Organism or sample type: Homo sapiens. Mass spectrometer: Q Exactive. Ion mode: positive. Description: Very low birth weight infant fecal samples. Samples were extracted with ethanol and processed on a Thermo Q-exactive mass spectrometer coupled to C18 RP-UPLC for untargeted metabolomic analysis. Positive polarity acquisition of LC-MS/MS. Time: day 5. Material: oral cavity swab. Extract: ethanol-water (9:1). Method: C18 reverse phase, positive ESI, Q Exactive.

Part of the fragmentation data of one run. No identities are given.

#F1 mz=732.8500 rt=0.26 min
# m/z;I(rel)
80.948;100
82.945;25
96.922;26
98.919;12
138.907;20
140.904;15
192.950;9
196.865;29
198.862;28
203.053;96
254.824;38
256.821;59
365.106;34
372.737;14

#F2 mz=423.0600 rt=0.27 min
# m/z;I(rel)
80.948;100
203.053;3
260.998;2
267.045;5
303.009;4
365.106;89
366.109;14

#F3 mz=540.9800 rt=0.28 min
# m/z;I(rel)
80.948;64
82.945;27
198.862;9
203.053;6
245.064;4
324.991;6
326.988;4
362.099;5
365.106;100
366.109;22
367.112;3
382.951;4
384.947;6
423.063;4

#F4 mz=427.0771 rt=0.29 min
# m/z;I(rel)
80.948;26
82.945;52
98.975;25
158.997;31
177.007;19
201.007;59
219.018;45
243.018;74
261.028;58
279.038;100
297.049;32
307.033;59
321.049;60
366.109;33

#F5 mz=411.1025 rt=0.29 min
# m/z;I(rel)
80.948;22
143.019;31
155.019;24
173.030;19
185.029;36
203.054;35
227.040;46
231.032;29
231.084;44
245.051;99
246.053;25
291.056;100
292.058;25
305.071;27

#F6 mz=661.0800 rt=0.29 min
# m/z;I(rel)
80.948;9
82.945;3
203.053;8
324.991;12
325.993;3
365.106;100
366.109;13
385.007;3
445.036;4

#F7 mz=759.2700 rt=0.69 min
# m/z;I(rel)
135.027;3
250.081;5
251.090;8
369.117;23
370.118;2
375.114;2
413.142;100
414.148;15
446.323;3
447.167;2
698.556;2

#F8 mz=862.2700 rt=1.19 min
# m/z;I(rel)
123.044;40
124.047;3
139.039;75
140.042;3
147.044;7
165.055;18
273.074;6
291.086;100
292.090;16
418.469;2

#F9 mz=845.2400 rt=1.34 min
# m/z;I(rel)
123.044;52
139.039;100
140.042;6
147.044;11
151.039;6
165.055;23
207.065;6
273.076;4
291.086;91
292.090;11

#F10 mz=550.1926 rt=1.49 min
# m/z;I(rel)
123.044;6
139.039;5
147.044;2
151.039;20
163.039;3
165.055;3
181.050;4
193.050;3
215.070;3
285.075;2
301.069;2
303.086;100
304.089;17
435.128;2

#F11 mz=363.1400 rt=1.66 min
# m/z;I(rel)
95.049;3
109.065;2
120.057;5
123.044;4
151.039;6
167.070;100
167.107;2
168.074;10
191.070;4
305.156;17
306.160;2
313.106;4
345.134;3

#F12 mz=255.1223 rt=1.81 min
# m/z;I(rel)
99.044;58
109.065;80
111.080;43
125.060;56
135.044;56
149.096;33
159.080;32
177.091;76
191.107;65
195.101;30
219.102;100
237.112;87
238.107;42
255.120;97

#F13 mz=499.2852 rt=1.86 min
# m/z;I(rel)
137.060;100
138.063;8
181.049;5
183.080;8
211.076;10
215.139;7
221.060;5
243.101;7
249.112;9
271.096;72
272.100;12
333.133;6
351.144;15
456.281;7

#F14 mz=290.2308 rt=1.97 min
# m/z;I(rel)
85.040;100
93.070;64
95.086;60
97.065;67
99.044;90
107.086;68
109.065;74
111.080;97
123.080;75
125.096;73
133.101;57
141.091;69
209.154;75
255.122;70

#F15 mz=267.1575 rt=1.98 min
# m/z;I(rel)
99.044;32
101.060;23
121.101;21
131.086;19
145.101;23
171.117;29
173.096;19
185.132;21
189.127;27
191.107;33
231.138;43
249.112;30
249.148;41
267.156;100

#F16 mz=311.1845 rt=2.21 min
# m/z;I(rel)
71.049;52
95.086;55
99.044;100
107.085;73
109.065;74
121.028;54
123.080;71
125.060;62
125.096;77
153.091;62
183.065;53
209.117;53
210.112;96
311.182;85

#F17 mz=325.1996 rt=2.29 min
# m/z;I(rel)
71.049;6
95.049;8
95.085;7
99.044;17
107.085;8
109.065;9
111.080;8
123.080;10
125.096;8
135.080;7
151.075;6
289.142;7
307.152;8
325.198;100

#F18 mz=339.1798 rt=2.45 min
# m/z;I(rel)
95.049;27
95.086;31
99.044;42
107.086;35
109.065;44
111.080;37
123.080;30
125.096;37
135.080;32
153.091;27
167.107;28
303.158;30
321.169;30
339.178;100

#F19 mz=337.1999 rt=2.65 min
# m/z;I(rel)
81.070;9
93.070;10
95.049;16
95.086;13
99.044;13
107.086;12
109.065;14
123.080;14
125.096;13
135.080;9
181.122;13
279.156;16
319.190;10
337.198;100

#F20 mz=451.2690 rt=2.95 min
# m/z;I(rel)
93.070;5
95.086;7
99.044;9
107.086;7
109.065;5
123.080;6
125.096;11
165.091;6
183.102;5
251.125;10
309.166;10
335.182;9
433.258;8
451.268;100

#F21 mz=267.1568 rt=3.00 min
# m/z;I(rel)
81.070;13
85.065;14
93.070;15
95.086;14
99.044;18
107.086;14
109.065;12
111.080;13
121.101;18
123.080;13
191.107;12
209.117;17
249.148;18
267.157;100

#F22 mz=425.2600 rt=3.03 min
# m/z;I(rel)
59.050;57
71.049;63
93.070;68
95.049;64
95.086;79
97.065;57
99.044;100
107.086;80
109.065;79
123.080;69
125.096;83
163.112;57
183.102;56
425.255;63

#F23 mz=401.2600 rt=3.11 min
# m/z;I(rel)
71.049;54
81.070;65
93.070;71
95.049;53
95.086;69
97.065;53
99.044;91
107.086;78
109.065;53
109.101;63
111.080;57
121.101;54
123.080;60
125.096;100

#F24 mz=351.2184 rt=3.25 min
# m/z;I(rel)
81.070;22
85.065;25
93.070;26
95.085;28
99.044;35
107.086;29
109.065;28
109.101;20
119.086;20
121.101;21
123.080;34
125.096;23
333.205;24
351.214;100

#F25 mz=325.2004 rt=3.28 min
# m/z;I(rel)
71.086;46
81.070;48
83.049;45
93.070;46
95.086;62
99.080;59
107.086;53
109.065;48
123.080;47
125.096;44
137.096;51
279.156;59
289.179;51
325.198;100

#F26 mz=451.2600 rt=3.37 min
# m/z;I(rel)
81.070;18
93.070;14
95.049;12
95.086;18
99.044;16
107.086;18
109.065;13
109.101;17
111.080;11
121.101;12
123.080;15
125.096;23
133.101;13
451.263;100

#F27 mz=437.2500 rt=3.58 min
# m/z;I(rel)
67.055;27
81.070;33
83.086;27
93.070;33
95.086;37
97.101;25
107.086;37
109.065;24
109.101;50
123.080;25
125.096;41
201.148;40
227.127;29
437.247;100

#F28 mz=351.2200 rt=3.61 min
# m/z;I(rel)
81.070;76
85.065;76
93.070;79
95.086;100
99.044;78
99.080;70
107.086;97
109.065;65
109.101;63
121.101;72
123.080;73
125.096;65
149.060;67
333.206;72

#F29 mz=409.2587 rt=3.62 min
# m/z;I(rel)
69.070;25
81.070;27
89.060;30
93.070;26
95.086;38
99.044;33
99.080;24
107.085;30
109.101;29
123.080;23
125.096;30
127.112;25
195.122;25
409.260;100

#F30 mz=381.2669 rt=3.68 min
# m/z;I(rel)
71.049;31
81.070;28
85.065;33
93.070;32
95.085;37
99.044;27
99.080;28
107.086;37
109.101;39
123.080;26
125.096;41
127.112;100
155.107;83
381.263;61

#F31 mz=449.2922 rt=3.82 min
# m/z;I(rel)
81.070;38
93.070;35
95.049;27
95.086;39
99.044;28
99.080;26
107.086;39
109.065;27
109.101;32
123.081;28
125.096;44
133.101;25
149.060;27
449.289;100

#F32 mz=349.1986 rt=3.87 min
# m/z;I(rel)
69.070;29
81.070;26
93.070;24
95.086;35
99.044;22
107.086;28
109.101;24
121.101;22
123.080;22
125.096;20
135.081;32
209.117;37
267.159;26
349.198;100

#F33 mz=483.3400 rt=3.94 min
# m/z;I(rel)
81.070;81
93.070;79
95.086;97
99.044;58
99.080;52
107.085;85
109.065;55
109.101;70
119.086;55
121.101;65
123.080;72
125.096;100
133.101;73
183.102;73

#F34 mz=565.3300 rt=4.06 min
# m/z;I(rel)
81.070;43
93.070;36
95.086;53
99.044;33
107.086;47
109.065;27
109.101;43
119.086;28
121.101;35
123.080;33
125.096;58
127.112;26
227.128;41
565.333;100

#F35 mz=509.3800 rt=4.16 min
# m/z;I(rel)
71.049;49
81.070;62
89.060;45
93.070;59
95.086;89
107.086;100
109.101;85
121.101;61
125.096;94
127.112;85
133.101;62
147.117;46
149.133;46
155.107;49

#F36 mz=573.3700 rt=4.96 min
# m/z;I(rel)
57.070;48
71.086;52
81.070;93
89.060;67
93.070;64
95.086;100
109.101;74
119.085;52
121.101;59
125.096;44
133.101;45
135.117;46
147.117;45
159.117;45

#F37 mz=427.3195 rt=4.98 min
# m/z;I(rel)
57.070;40
69.070;34
81.070;84
83.086;35
93.070;50
95.086;61
99.044;45
109.065;43
109.101;45
121.101;42
127.076;42
133.101;36
340.276;43
381.315;100

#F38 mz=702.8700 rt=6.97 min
# m/z;I(rel)
59.050;3
89.060;5
90.977;48
158.964;46
212.242;2
226.952;100
294.940;3
362.925;11
603.349;3

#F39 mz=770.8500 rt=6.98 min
# m/z;I(rel)
59.050;5
72.076;4
90.977;46
158.964;55
212.966;3
226.952;100
272.228;4
278.775;4
362.926;17
517.686;4
529.275;4
538.637;5
589.163;4

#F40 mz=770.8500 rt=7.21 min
# m/z;I(rel)
59.050;2
63.043;2
90.977;45
106.872;2
158.964;62
226.952;100
362.927;18
389.926;3
430.909;4
468.513;3
508.076;3

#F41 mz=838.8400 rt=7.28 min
# m/z;I(rel)
57.034;3
59.050;13
90.977;38
96.061;3
158.964;50
226.952;100
362.926;16
414.657;3
430.913;17
482.891;4
510.515;4
657.767;4
735.798;4

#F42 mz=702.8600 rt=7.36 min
# m/z;I(rel)
59.050;9
87.044;2
89.060;3
90.977;53
158.964;63
226.952;100
227.955;6
362.927;16
430.914;3

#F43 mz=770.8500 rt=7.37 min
# m/z;I(rel)
90.977;44
158.964;55
226.952;100
313.319;2
362.927;16
430.913;7
560.541;3

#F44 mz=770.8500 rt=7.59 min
# m/z;I(rel)
90.977;48
125.888;2
158.964;55
176.805;2
226.952;100
362.927;17
430.915;4
581.477;2

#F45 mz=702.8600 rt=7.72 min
# m/z;I(rel)
90.977;37
158.964;47
226.952;100
227.955;3
294.938;4
362.926;14
430.913;3

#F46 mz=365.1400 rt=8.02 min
# m/z;I(rel)
70.964;5
90.977;36
99.044;7
100.864;6
152.117;6
305.245;6
365.137;100
